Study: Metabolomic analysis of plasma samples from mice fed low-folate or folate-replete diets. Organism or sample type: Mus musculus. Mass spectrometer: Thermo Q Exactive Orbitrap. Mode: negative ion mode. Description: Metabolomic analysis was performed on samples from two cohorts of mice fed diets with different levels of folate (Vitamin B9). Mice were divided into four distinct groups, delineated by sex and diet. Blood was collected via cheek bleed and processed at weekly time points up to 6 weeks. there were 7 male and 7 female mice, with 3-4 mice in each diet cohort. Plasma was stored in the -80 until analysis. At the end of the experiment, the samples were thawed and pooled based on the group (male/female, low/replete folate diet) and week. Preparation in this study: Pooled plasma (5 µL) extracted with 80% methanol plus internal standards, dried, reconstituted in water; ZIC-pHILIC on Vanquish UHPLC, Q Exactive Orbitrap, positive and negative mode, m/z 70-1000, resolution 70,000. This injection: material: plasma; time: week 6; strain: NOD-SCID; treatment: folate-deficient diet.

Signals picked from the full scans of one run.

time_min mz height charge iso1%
1.71 489.359 1.6e5 - -
1.71 673.485 1.6e5 - -
1.71 420.321 1.5e5 - -
1.71 256.231 1.3e5 - -
1.71 462.332 1.2e5 - -
1.71 300.264 1.2e5 - -
1.71 812.550 1.1e5 - -
1.71 321.244 9.4e4 - -
1.71 70.314 9.2e4 - -
1.73 196.985 2.9e5 - -
1.73 232.176 2.3e5 - -
1.73 296.120 2.3e5 - -
1.73 415.287 1.9e5 - -
1.73 94.069 1.7e5 - -
1.73 465.360 1.7e5 - -
1.73 509.289 1.4e5 - -
1.73 423.349 1.4e5 - -
1.73 467.375 1.2e5 - -
1.75 507.274 4.0e5 - -
1.75 269.213 3.9e5 - -
1.75 251.202 3.5e5 - -
1.75 235.171 3.4e5 - -
1.75 700.504 1.8e5 - -
1.75 433.334 1.8e5 - -
1.75 726.517 1.7e5 - -
1.75 239.202 1.6e5 - -
1.75 218.987 1.4e5 - -
1.75 301.228 1.4e5 - -
1.75 429.302 1.4e5 - -
1.75 218.179 1.2e5 - -
1.75 477.323 1.2e5 - -
1.75 211.171 1.0e5 - -
1.75 275.202 9.7e4 - -
1.76 299.260 4.4e5 - -
1.76 225.187 4.2e5 - -
1.76 417.302 4.2e5 - -
1.76 419.318 3.8e5 - -
1.76 393.302 3.4e5 - -
1.76 461.328 3.2e5 - -
1.76 608.359 2.9e5 - -
